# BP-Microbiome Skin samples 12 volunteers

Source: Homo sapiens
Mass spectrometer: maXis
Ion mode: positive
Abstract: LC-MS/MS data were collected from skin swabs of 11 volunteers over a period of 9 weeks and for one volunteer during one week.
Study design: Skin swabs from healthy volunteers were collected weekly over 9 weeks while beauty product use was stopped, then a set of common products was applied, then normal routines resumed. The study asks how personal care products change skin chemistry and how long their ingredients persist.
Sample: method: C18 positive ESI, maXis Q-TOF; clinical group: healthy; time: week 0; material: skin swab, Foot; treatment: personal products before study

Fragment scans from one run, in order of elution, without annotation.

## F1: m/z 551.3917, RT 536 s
BEGIN PEAKS
93.071 ... 34;
99.115 ... 31;
105.068 ... 25;
180.910 ... 23;
184.886 ... 31;
254.096 ... 22;
254.872 ... 22;
263.255 ... 27;
280.260 ... 22;
290.162 ... 23;
290.857 ... 29;
295.144 ... 22;
298.271 ... 24;
299.935 ... 25;
314.264 ... 40;
418.245 ... 28;
465.233 ... 24;
513.410 ... 22;
528.012 ... 27;
528.126 ... 22;
549.281 ... 25;
551.389 ... 100
END PEAKS

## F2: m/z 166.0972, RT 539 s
BEGIN PEAKS
82.024 ... 20;
85.120 ... 3;
87.040 ... 22;
123.094 ... 41;
123.149 ... 8;
124.082 ... 100;
125.080 ... 25;
132.133 ... 34;
147.103 ... 30;
166.099 ... 86
END PEAKS

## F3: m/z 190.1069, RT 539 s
BEGIN PEAKS
87.046 ... 56;
87.063 ... 36;
130.086 ... 100;
131.080 ... 24;
132.053 ... 5;
149.079 ... 27;
150.103 ... 28;
152.978 ... 28;
170.983 ... 35;
188.068 ... 20;
190.104 ... 60
END PEAKS

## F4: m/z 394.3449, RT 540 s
BEGIN PEAKS
162.102 ... 15;
187.028 ... 15;
211.108 ... 20;
217.141 ... 17;
236.159 ... 17;
240.961 ... 16;
247.079 ... 14;
269.844 ... 14;
302.056 ... 19;
305.111 ... 14;
309.181 ... 22;
311.138 ... 13;
322.245 ... 22;
329.098 ... 26;
339.108 ... 17;
367.196 ... 19;
372.203 ... 22;
373.831 ... 13;
375.313 ... 18;
376.832 ... 14;
392.253 ... 15;
394.344 ... 100
END PEAKS

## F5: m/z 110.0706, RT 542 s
BEGIN PEAKS
88.008 ... 34;
92.893 ... 27;
94.063 ... 16;
100.016 ... 34;
110.070 ... 100
END PEAKS

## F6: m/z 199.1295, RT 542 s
BEGIN PEAKS
80.949 ... 35;
111.056 ... 27;
115.094 ... 38;
141.101 ... 34;
151.186 ... 34;
157.094 ... 36;
159.945 ... 14;
171.090 ... 33;
199.131 ... 100
END PEAKS

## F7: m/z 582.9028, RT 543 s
BEGIN PEAKS
121.064 ... 32;
166.098 ... 37;
173.153 ... 45;
175.167 ... 33;
177.117 ... 34;
205.102 ... 32;
214.158 ... 36;
292.252 ... 41;
297.194 ... 43;
302.713 ... 37;
367.276 ... 40;
369.263 ... 34;
441.315 ... 32;
526.333 ... 43;
562.421 ... 36;
578.265 ... 31;
579.918 ... 38;
580.361 ... 32;
580.437 ... 40;
580.499 ... 55;
581.401 ... 36;
582.902 ... 100
END PEAKS

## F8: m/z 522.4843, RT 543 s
BEGIN PEAKS
80.947 ... 38;
100.089 ... 55;
111.106 ... 68;
171.139 ... 68;
178.047 ... 36;
211.133 ... 48;
215.010 ... 40;
220.206 ... 48;
233.171 ... 42;
244.837 ... 72;
255.041 ... 38;
268.145 ... 51;
278.189 ... 54;
312.162 ... 60;
351.274 ... 37;
381.329 ... 100;
381.383 ... 42;
385.744 ... 38;
407.240 ... 53;
441.291 ... 58;
476.414 ... 37;
519.392 ... 62
END PEAKS

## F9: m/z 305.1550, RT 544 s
BEGIN PEAKS
80.947 ... 30;
100.960 ... 21;
113.062 ... 23;
117.980 ... 3;
188.103 ... 30;
217.070 ... 13;
221.941 ... 26;
245.120 ... 24;
251.094 ... 28;
259.255 ... 33;
263.072 ... 48;
263.097 ... 24;
276.987 ... 21;
305.157 ... 100
END PEAKS

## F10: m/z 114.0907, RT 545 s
BEGIN PEAKS
111.012 ... 31;
114.091 ... 100
END PEAKS

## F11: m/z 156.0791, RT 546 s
BEGIN PEAKS
97.075 ... 38;
116.997 ... 32;
156.080 ... 100
END PEAKS

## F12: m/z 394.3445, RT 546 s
BEGIN PEAKS
113.057 ... 47;
140.985 ... 44;
146.958 ... 58;
148.095 ... 43;
150.961 ... 56;
158.964 ... 38;
171.157 ... 40;
173.017 ... 38;
196.885 ... 44;
199.031 ... 57;
217.102 ... 49;
226.951 ... 36;
230.088 ... 42;
329.247 ... 57;
335.202 ... 38;
348.062 ... 48;
352.255 ... 36;
359.214 ... 51;
377.874 ... 41;
379.321 ... 36;
392.174 ... 38;
394.346 ... 100
END PEAKS

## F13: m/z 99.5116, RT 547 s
BEGIN PEAKS
74.935 ... 28;
99.511 ... 100
END PEAKS

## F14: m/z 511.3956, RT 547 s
BEGIN PEAKS
111.094 ... 13;
148.025 ... 11;
196.113 ... 15;
216.087 ... 11;
225.021 ... 12;
225.143 ... 12;
232.035 ... 13;
268.260 ... 15;
381.332 ... 18;
388.847 ... 12;
406.286 ... 15;
427.160 ... 11;
433.391 ... 15;
441.300 ... 10;
448.948 ... 15;
469.355 ... 12;
501.321 ... 16;
508.316 ... 19;
508.545 ... 12;
509.352 ... 11;
509.446 ... 12;
511.399 ... 100
END PEAKS

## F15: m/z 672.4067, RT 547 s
BEGIN PEAKS
140.067 ... 17;
148.929 ... 18;
172.097 ... 49;
175.133 ... 17;
186.121 ... 17;
212.085 ... 19;
215.150 ... 19;
227.011 ... 18;
233.178 ... 19;
234.086 ... 17;
250.103 ... 19;
254.101 ... 100;
408.783 ... 19;
441.299 ... 17;
443.234 ... 24;
507.308 ... 18;
525.987 ... 19;
566.334 ... 17;
618.793 ... 19;
668.692 ... 21;
669.006 ... 18;
669.950 ... 18
END PEAKS

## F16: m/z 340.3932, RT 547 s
BEGIN PEAKS
83.086 ... 27;
135.003 ... 27;
139.097 ... 22;
172.095 ... 21;
173.090 ... 24;
184.886 ... 31;
189.108 ... 27;
196.079 ... 38;
206.869 ... 38;
213.155 ... 32;
223.075 ... 29;
228.899 ... 24;
250.896 ... 29;
259.029 ... 25;
273.022 ... 15;
284.089 ... 22;
301.135 ... 22;
318.120 ... 27;
338.351 ... 32;
338.878 ... 21;
340.389 ... 100
END PEAKS

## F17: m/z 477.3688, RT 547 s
BEGIN PEAKS
133.083 ... 65;
161.124 ... 69;
193.167 ... 70;
200.035 ... 60;
216.931 ... 58;
218.911 ... 69;
225.119 ... 77;
231.923 ... 49;
254.096 ... 62;
267.134 ... 78;
322.778 ... 51;
329.232 ... 59;
337.153 ... 52;
343.118 ... 50;
344.858 ... 51;
364.041 ... 58;
410.046 ... 80;
417.116 ... 60;
421.190 ... 65;
427.070 ... 51;
470.437 ... 52;
475.397 ... 100
END PEAKS

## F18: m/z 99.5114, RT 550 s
BEGIN PEAKS
97.010 ... 100;
98.006 ... 59
END PEAKS

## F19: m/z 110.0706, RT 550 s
BEGIN PEAKS
93.050 ... 41;
107.917 ... 9;
110.068 ... 100
END PEAKS

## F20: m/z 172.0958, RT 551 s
BEGIN PEAKS
83.048 ... 30;
87.042 ... 46;
114.070 ... 35;
146.065 ... 28;
163.146 ... 4;
172.094 ... 100
END PEAKS

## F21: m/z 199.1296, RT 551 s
BEGIN PEAKS
80.947 ... 15;
101.054 ... 8;
174.975 ... 15;
182.091 ... 17;
199.131 ... 100
END PEAKS

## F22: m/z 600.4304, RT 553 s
BEGIN PEAKS
81.029 ... 40;
115.112 ... 57;
152.080 ... 31;
173.153 ... 40;
174.145 ... 29;
191.164 ... 31;
214.151 ... 59;
231.190 ... 30;
243.171 ... 38;
269.720 ... 36;
271.095 ... 27;
272.194 ... 100;
284.807 ... 29;
296.326 ... 39;
397.110 ... 28;
397.756 ... 28;
415.822 ... 27;
430.932 ... 31;
440.763 ... 28;
463.369 ... 29;
597.760 ... 31;
598.447 ... 35
END PEAKS

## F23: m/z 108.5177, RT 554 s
BEGIN PEAKS
107.756 ... 47;
108.039 ... 100;
108.081 ... 45;
108.614 ... 100
END PEAKS

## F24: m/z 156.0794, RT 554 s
BEGIN PEAKS
109.073 ... 26;
156.080 ... 100
END PEAKS

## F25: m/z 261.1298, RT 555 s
BEGIN PEAKS
80.951 ... 9;
85.062 ... 12;
115.963 ... 18;
134.998 ... 13;
172.092 ... 21;
176.073 ... 15;
178.092 ... 11;
184.100 ... 14;
186.113 ... 17;
213.032 ... 15;
259.137 ... 4;
261.130 ... 100
END PEAKS

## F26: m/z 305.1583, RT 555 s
BEGIN PEAKS
106.061 ... 29;
113.057 ... 19;
144.078 ... 22;
174.014 ... 16;
178.971 ... 25;
190.903 ... 15;
217.885 ... 20;
218.916 ... 11;
236.926 ... 25;
238.910 ... 18;
245.874 ... 20;
248.120 ... 19;
249.129 ... 6;
253.902 ... 16;
289.266 ... 22;
305.156 ... 100
END PEAKS

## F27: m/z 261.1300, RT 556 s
BEGIN PEAKS
78.107 ... 12;
101.062 ... 10;
111.113 ... 10;
124.081 ... 7;
165.023 ... 4;
200.052 ... 9;
200.128 ... 9;
207.014 ... 9;
207.129 ... 8;
216.128 ... 11;
219.131 ... 10;
226.029 ... 8;
243.157 ... 5;
259.166 ... 7;
261.131 ... 100
END PEAKS

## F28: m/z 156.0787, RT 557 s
BEGIN PEAKS
98.061 ... 18;
100.077 ... 22;
119.957 ... 19;
121.859 ... 29;
121.936 ... 11;
129.098 ... 18;
139.062 ... 20;
156.079 ... 100
END PEAKS

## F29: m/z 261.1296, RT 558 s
BEGIN PEAKS
177.114 ... 13;
178.963 ... 7;
183.090 ... 10;
186.115 ... 10;
200.133 ... 8;
202.865 ... 8;
214.139 ... 14;
220.968 ... 10;
237.961 ... 14;
243.147 ... 10;
259.274 ... 8;
261.129 ... 100
END PEAKS

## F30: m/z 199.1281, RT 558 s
BEGIN PEAKS
90.979 ... 17;
125.957 ... 15;
137.964 ... 21;
141.099 ... 12;
173.110 ... 16;
182.096 ... 15;
182.958 ... 15;
199.129 ... 100
END PEAKS

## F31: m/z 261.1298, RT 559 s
BEGIN PEAKS
87.079 ... 6;
90.975 ... 15;
107.966 ... 8;
134.998 ... 8;
158.083 ... 7;
162.125 ... 8;
176.110 ... 2;
176.985 ... 9;
184.891 ... 6;
186.112 ... 13;
190.088 ... 8;
197.890 ... 2;
201.127 ... 7;
204.141 ... 5;
206.111 ... 7;
225.095 ... 8;
244.930 ... 8;
246.132 ... 8;
259.284 ... 8;
261.131 ... 100
END PEAKS

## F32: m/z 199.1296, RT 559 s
BEGIN PEAKS
108.045 ... 46;
116.066 ... 38;
125.075 ... 48;
141.068 ... 30;
141.929 ... 45;
148.970 ... 38;
150.946 ... 30;
155.973 ... 55;
158.961 ... 30;
159.945 ... 55;
173.181 ... 27;
199.130 ... 100
END PEAKS

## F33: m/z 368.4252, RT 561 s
BEGIN PEAKS
90.973 ... 15;
107.968 ... 21;
107.983 ... 14;
159.111 ... 18;
172.097 ... 10;
175.009 ... 10;
175.028 ... 10;
184.882 ... 10;
233.068 ... 17;
268.103 ... 11;
283.001 ... 10;
298.858 ... 13;
301.096 ... 10;
301.158 ... 10;
309.184 ... 18;
322.170 ... 14;
330.986 ... 14;
333.123 ... 11;
351.162 ... 11;
366.316 ... 10;
366.404 ... 12;
368.422 ... 100
END PEAKS

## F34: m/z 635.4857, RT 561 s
BEGIN PEAKS
115.111 ... 74;
115.143 ... 40;
159.140 ... 36;
161.023 ... 36;
173.150 ... 100;
175.144 ... 37;
202.101 ... 32;
231.195 ... 80;
233.173 ... 66;
269.720 ... 37;
270.233 ... 36;
298.737 ... 33;
301.721 ... 38;
302.222 ... 44;
327.757 ... 37;
336.273 ... 45;
621.422 ... 39;
626.987 ... 39;
629.468 ... 51;
632.448 ... 35;
633.419 ... 47;
635.495 ... 38
END PEAKS

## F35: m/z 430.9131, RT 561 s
BEGIN PEAKS
90.973 ... 37;
123.115 ... 50;
150.029 ... 35;
158.966 ... 49;
180.870 ... 35;
183.876 ... 38;
184.889 ... 35;
198.077 ... 45;
199.021 ... 39;
226.955 ... 37;
243.101 ... 31;
248.994 ... 46;
254.102 ... 41;
254.984 ... 30;
269.227 ... 33;
286.173 ... 38;
287.008 ... 38;
295.079 ... 33;
300.159 ... 40;
325.892 ... 32;
377.232 ... 37;
429.268 ... 100
END PEAKS

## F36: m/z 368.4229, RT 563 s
BEGIN PEAKS
80.947 ... 19;
90.979 ... 20;
128.956 ... 20;
158.078 ... 17;
162.994 ... 22;
175.046 ... 28;
184.894 ... 22;
184.916 ... 23;
189.045 ... 17;
220.971 ... 25;
249.070 ... 18;
253.877 ... 27;
283.145 ... 24;
293.146 ... 19;
300.869 ... 23;
301.220 ... 36;
301.976 ... 24;
310.128 ... 22;
326.330 ... 21;
346.166 ... 19;
361.867 ... 19;
368.425 ... 100
END PEAKS

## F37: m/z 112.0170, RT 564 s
BEGIN PEAKS
74.935 ... 46;
101.020 ... 100;
109.019 ... 44
END PEAKS

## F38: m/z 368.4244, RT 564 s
BEGIN PEAKS
80.949 ... 22;
111.113 ... 15;
143.187 ... 25;
162.996 ... 22;
175.088 ... 22;
184.886 ... 15;
202.896 ... 20;
253.241 ... 18;
259.204 ... 15;
287.355 ... 19;
296.923 ... 15;
301.213 ... 18;
322.199 ... 14;
323.263 ... 17;
325.329 ... 17;
326.345 ... 17;
337.163 ... 19;
339.049 ... 13;
339.174 ... 18;
349.265 ... 14;
366.404 ... 15;
368.423 ... 100
END PEAKS

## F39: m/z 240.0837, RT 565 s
BEGIN PEAKS
90.975 ... 34;
105.031 ... 37;
133.083 ... 46;
134.159 ... 43;
139.923 ... 43;
142.159 ... 42;
153.101 ... 46;
158.083 ... 100;
160.088 ... 34;
172.094 ... 77;
173.099 ... 63;
182.147 ... 51;
184.084 ... 42;
226.119 ... 36
END PEAKS

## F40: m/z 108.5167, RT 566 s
BEGIN PEAKS
81.528 ... 100;
99.515 ... 94
END PEAKS

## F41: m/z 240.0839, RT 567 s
BEGIN PEAKS
87.044 ... 55;
90.977 ... 34;
108.853 ... 41;
158.079 ... 95;
172.096 ... 100;
174.103 ... 33;
177.046 ... 48;
180.063 ... 48;
182.126 ... 41;
191.079 ... 36;
223.069 ... 47;
238.164 ... 48;
240.084 ... 88
END PEAKS

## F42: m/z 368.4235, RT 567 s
BEGIN PEAKS
80.949 ... 10;
162.995 ... 10;
166.090 ... 15;
173.134 ... 12;
183.182 ... 13;
184.888 ... 9;
208.861 ... 10;
216.924 ... 10;
236.984 ... 11;
245.073 ... 11;
275.867 ... 8;
301.207 ... 8;
303.201 ... 8;
313.171 ... 7;
324.322 ... 8;
324.813 ... 11;
327.229 ... 14;
339.170 ... 12;
350.246 ... 11;
352.277 ... 8;
359.308 ... 7;
368.424 ... 100
END PEAKS

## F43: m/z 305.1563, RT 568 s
BEGIN PEAKS
80.945 ... 20;
95.086 ... 29;
102.907 ... 3;
107.068 ... 23;
113.057 ... 22;
136.074 ... 17;
138.088 ... 24;
165.034 ... 16;
171.975 ... 11;
184.889 ... 19;
238.898 ... 30;
260.881 ... 5;
290.986 ... 21;
293.790 ... 18;
305.155 ... 100
END PEAKS

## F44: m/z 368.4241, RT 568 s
BEGIN PEAKS
90.975 ... 13;
101.060 ... 11;
174.986 ... 20;
177.022 ... 11;
184.884 ... 14;
190.096 ... 10;
198.867 ... 10;
212.769 ... 17;
232.892 ... 12;
233.168 ... 13;
243.942 ... 18;
252.877 ... 10;
282.273 ... 13;
301.134 ... 11;
301.202 ... 10;
304.140 ... 12;
320.855 ... 10;
325.200 ... 10;
344.172 ... 14;
349.871 ... 16;
366.233 ... 12;
368.425 ... 100
END PEAKS

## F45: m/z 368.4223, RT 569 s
BEGIN PEAKS
90.975 ... 10;
101.058 ... 10;
105.072 ... 13;
110.074 ... 12;
125.080 ... 9;
158.961 ... 9;
163.000 ... 15;
163.032 ... 11;
172.974 ... 13;
184.068 ... 11;
197.080 ... 11;
202.987 ... 12;
219.193 ... 13;
232.901 ... 11;
235.020 ... 10;
258.219 ... 11;
269.847 ... 12;
271.168 ... 13;
283.319 ... 12;
295.975 ... 9;
300.920 ... 9;
368.425 ... 100
END PEAKS

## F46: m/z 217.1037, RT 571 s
BEGIN PEAKS
80.948 ... 29;
82.939 ... 6;
90.976 ... 18;
105.909 ... 8;
105.970 ... 3;
133.931 ... 10;
148.982 ... 10;
158.082 ... 10;
161.015 ... 7;
172.092 ... 7;
172.920 ... 7;
174.960 ... 7;
175.096 ... 7;
177.112 ... 7;
181.065 ... 7;
190.118 ... 4;
198.819 ... 8;
214.165 ... 5;
217.103 ... 100
END PEAKS

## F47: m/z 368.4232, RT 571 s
BEGIN PEAKS
80.947 ... 16;
101.056 ... 13;
120.987 ... 20;
123.115 ... 13;
138.102 ... 16;
158.956 ... 12;
159.111 ... 15;
163.004 ... 18;
171.022 ... 13;
172.091 ... 26;
183.190 ... 14;
186.080 ... 17;
221.136 ... 18;
227.130 ... 13;
254.876 ... 12;
282.924 ... 13;
298.971 ... 14;
306.139 ... 16;
313.178 ... 18;
322.174 ... 13;
328.229 ... 16;
368.422 ... 100
END PEAKS

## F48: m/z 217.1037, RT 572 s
BEGIN PEAKS
80.947 ... 20;
82.942 ... 5;
90.976 ... 12;
101.062 ... 5;
134.071 ... 5;
136.107 ... 4;
139.897 ... 9;
148.960 ... 1;
150.064 ... 5;
158.085 ... 5;
158.974 ... 3;
160.086 ... 6;
170.970 ... 5;
172.043 ... 6;
172.092 ... 4;
174.960 ... 4;
188.125 ... 5;
191.155 ... 5;
192.985 ... 5;
217.104 ... 100
END PEAKS

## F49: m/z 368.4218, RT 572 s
BEGIN PEAKS
101.061 ... 15;
118.965 ... 10;
121.097 ... 10;
135.012 ... 8;
139.089 ... 9;
173.009 ... 8;
216.912 ... 7;
231.100 ... 11;
251.183 ... 8;
254.102 ... 8;
261.118 ... 8;
284.005 ... 11;
301.141 ... 7;
301.207 ... 8;
303.132 ... 10;
321.169 ... 9;
322.785 ... 10;
353.427 ... 11;
366.153 ... 7;
366.210 ... 6;
366.381 ... 9;
368.425 ... 100
END PEAKS

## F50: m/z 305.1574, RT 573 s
BEGIN PEAKS
80.947 ... 10;
111.119 ... 10;
113.059 ... 11;
149.125 ... 10;
178.079 ... 8;
182.032 ... 8;
189.113 ... 11;
190.916 ... 7;
207.126 ... 9;
212.230 ... 11;
242.856 ... 8;
246.972 ... 6;
262.859 ... 8;
263.895 ... 9;
265.104 ... 9;
279.949 ... 14;
286.127 ... 12;
288.144 ... 7;
289.114 ... 7;
292.140 ... 8;
302.848 ... 7;
305.156 ... 100
END PEAKS

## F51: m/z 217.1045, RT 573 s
BEGIN PEAKS
80.946 ... 22;
86.060 ... 8;
87.046 ... 11;
90.976 ... 21;
101.066 ... 7;
120.987 ... 8;
131.087 ... 14;
133.931 ... 7;
148.059 ... 9;
148.938 ... 11;
158.078 ... 15;
158.964 ... 11;
174.114 ... 8;
176.104 ... 10;
176.951 ... 8;
186.121 ... 7;
217.103 ... 100
END PEAKS

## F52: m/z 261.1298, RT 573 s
BEGIN PEAKS
80.949 ... 7;
100.073 ... 11;
107.969 ... 7;
120.053 ... 13;
134.950 ... 9;
147.081 ... 11;
172.090 ... 9;
189.078 ... 6;
201.116 ... 11;
202.859 ... 9;
216.821 ... 1;
217.111 ... 9;
226.056 ... 10;
238.889 ... 10;
261.129 ... 100
END PEAKS

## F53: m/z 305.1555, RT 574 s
BEGIN PEAKS
80.947 ... 16;
90.975 ... 15;
113.058 ... 40;
127.147 ... 16;
153.000 ... 6;
158.959 ... 15;
187.079 ... 7;
187.109 ... 20;
203.063 ... 15;
209.119 ... 16;
240.875 ... 21;
247.082 ... 12;
248.108 ... 16;
262.128 ... 14;
263.892 ... 12;
280.848 ... 6;
281.809 ... 7;
281.912 ... 12;
287.160 ... 6;
289.276 ... 21;
303.163 ... 12;
305.159 ... 100
END PEAKS

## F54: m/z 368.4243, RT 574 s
BEGIN PEAKS
101.058 ... 8;
162.997 ... 10;
184.889 ... 9;
184.975 ... 11;
185.888 ... 7;
213.123 ... 8;
230.982 ... 10;
233.001 ... 12;
239.138 ... 12;
252.881 ... 7;
267.111 ... 7;
269.100 ... 7;
280.016 ... 8;
282.199 ... 10;
284.944 ... 6;
300.896 ... 6;
325.340 ... 13;
327.171 ... 6;
365.777 ... 6;
366.164 ... 7;
366.374 ... 8;
368.424 ... 100
END PEAKS

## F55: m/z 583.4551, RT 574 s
BEGIN PEAKS
99.095 ... 11;
158.966 ... 10;
184.892 ... 8;
214.009 ... 9;
216.924 ... 8;
226.963 ... 9;
240.079 ... 8;
263.204 ... 10;
266.245 ... 8;
278.972 ... 9;
296.290 ... 8;
329.246 ... 15;
345.190 ... 9;
351.814 ... 8;
352.758 ... 9;
418.872 ... 8;
445.261 ... 10;
515.025 ... 8;
569.356 ... 10;
575.682 ... 10;
580.505 ... 8;
583.455 ... 100
END PEAKS

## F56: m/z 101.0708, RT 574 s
BEGIN PEAKS
82.941 ... 29;
101.072 ... 100
END PEAKS

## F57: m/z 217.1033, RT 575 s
BEGIN PEAKS
80.948 ... 27;
87.048 ... 11;
90.977 ... 19;
121.070 ... 5;
133.926 ... 11;
151.022 ... 6;
158.081 ... 19;
160.048 ... 12;
163.111 ... 10;
170.824 ... 8;
189.978 ... 10;
195.971 ... 10;
201.108 ... 8;
215.127 ... 8;
217.105 ... 100
END PEAKS

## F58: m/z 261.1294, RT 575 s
BEGIN PEAKS
80.949 ... 12;
107.066 ... 6;
145.010 ... 9;
172.103 ... 10;
186.113 ... 15;
200.148 ... 12;
209.910 ... 8;
218.014 ... 8;
219.128 ... 6;
219.885 ... 6;
232.125 ... 8;
236.908 ... 8;
261.130 ... 100
END PEAKS

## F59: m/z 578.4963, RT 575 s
BEGIN PEAKS
89.057 ... 12;
118.090 ... 9;
131.071 ... 9;
147.117 ... 11;
184.886 ... 9;
218.188 ... 9;
224.130 ... 10;
234.004 ... 10;
257.074 ... 8;
272.056 ... 9;
280.965 ... 11;
283.262 ... 100;
285.256 ... 8;
291.206 ... 9;
303.100 ... 10;
349.101 ... 9;
411.762 ... 9;
438.983 ... 14;
513.005 ... 10;
544.414 ... 10;
576.804 ... 11;
578.502 ... 18
END PEAKS

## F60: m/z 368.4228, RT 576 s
BEGIN PEAKS
96.923 ... 11;
101.064 ... 12;
107.963 ... 11;
172.100 ... 13;
180.042 ... 17;
184.886 ... 10;
215.174 ... 12;
229.049 ... 9;
234.171 ... 10;
242.943 ... 10;
283.058 ... 10;
301.217 ... 10;
320.871 ... 13;
326.025 ... 8;
329.188 ... 11;
346.166 ... 10;
349.269 ... 12;
350.209 ... 12;
366.228 ... 13;
366.340 ... 14;
366.369 ... 11;
368.424 ... 100
END PEAKS
